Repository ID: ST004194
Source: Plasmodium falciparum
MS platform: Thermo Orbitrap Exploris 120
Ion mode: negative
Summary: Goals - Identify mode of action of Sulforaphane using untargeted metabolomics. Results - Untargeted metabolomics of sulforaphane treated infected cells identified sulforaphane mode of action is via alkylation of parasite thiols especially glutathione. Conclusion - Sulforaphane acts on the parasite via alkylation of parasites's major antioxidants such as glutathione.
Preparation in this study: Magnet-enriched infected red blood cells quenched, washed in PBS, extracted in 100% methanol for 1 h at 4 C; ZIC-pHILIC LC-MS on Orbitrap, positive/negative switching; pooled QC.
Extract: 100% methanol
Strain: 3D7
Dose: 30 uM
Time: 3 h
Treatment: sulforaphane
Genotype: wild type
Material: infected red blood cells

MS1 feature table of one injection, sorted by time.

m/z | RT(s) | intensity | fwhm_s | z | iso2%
571.386 | 1084 | 9.1e4 | 10 | - | -
230.155 | 1085 | 4.0e5 | 11 | - | -
168.030 | 1085 | 2.2e5 | 12 | - | -
248.080 | 1085 | 2.0e5 | 7 | - | -
864.569 | 1085 | 1.8e5 | 28 | - | -
403.249 | 1085 | 1.2e5 | 5 | - | -
512.345 | 1086 | 5.9e5 | 17 | - | -
488.272 | 1086 | 3.0e5 | 15 | - | -
292.192 | 1086 | 2.9e5 | 26 | - | -
421.226 | 1086 | 2.9e5 | 16 | - | -
291.189 | 1086 | 2.5e5 | 10 | - | -
226.158 | 1086 | 2.3e5 | 18 | - | -
763.505 | 1086 | 2.2e5 | 25 | - | -
966.669 | 1086 | 2.2e5 | 18 | - | -
285.244 | 1086 | 2.1e5 | 11 | - | -
810.529 | 1086 | 1.7e5 | 19 | - | -
584.399 | 1086 | 1.7e5 | 17 | - | -
203.074 | 1086 | 1.1e5 | 10 | - | -
790.550 | 1086 | 1.1e5 | 30 | - | -
285.207 | 1086 | 9.0e4 | 11 | - | -
662.417 | 1086 | 8.8e4 | 6 | - | -
98.949 | 1086 | 8.7e4 | 22 | - | -
138.020 | 1087 | 5.1e5 | 13 | - | -
738.514 | 1087 | 5.1e5 | 17 | - | -
257.240 | 1087 | 4.9e5 | 15 | - | -
367.224 | 1087 | 4.8e5 | 19 | 1 | -
291.211 | 1087 | 3.4e5 | 13 | - | -
904.669 | 1087 | 2.6e5 | 15 | - | -
760.555 | 1087 | 2.6e5 | 14 | - | -
246.150 | 1087 | 2.0e5 | 28 | - | -
137.941 | 1087 | 2.0e5 | 15 | - | -
74.991 | 1087 | 1.8e5 | 13 | - | -
719.491 | 1087 | 1.6e5 | 18 | - | -
481.332 | 1087 | 1.5e5 | 18 | - | -
313.238 | 1087 | 1.4e5 | 21 | - | -
759.531 | 1087 | 1.3e5 | 4 | - | -
439.329 | 1087 | 1.2e5 | 12 | - | -
275.169 | 1087 | 1.1e5 | 6 | - | -
771.533 | 1087 | 1.1e5 | 9 | - | -
677.443 | 1088 | 6.3e5 | 15 | 1 | -
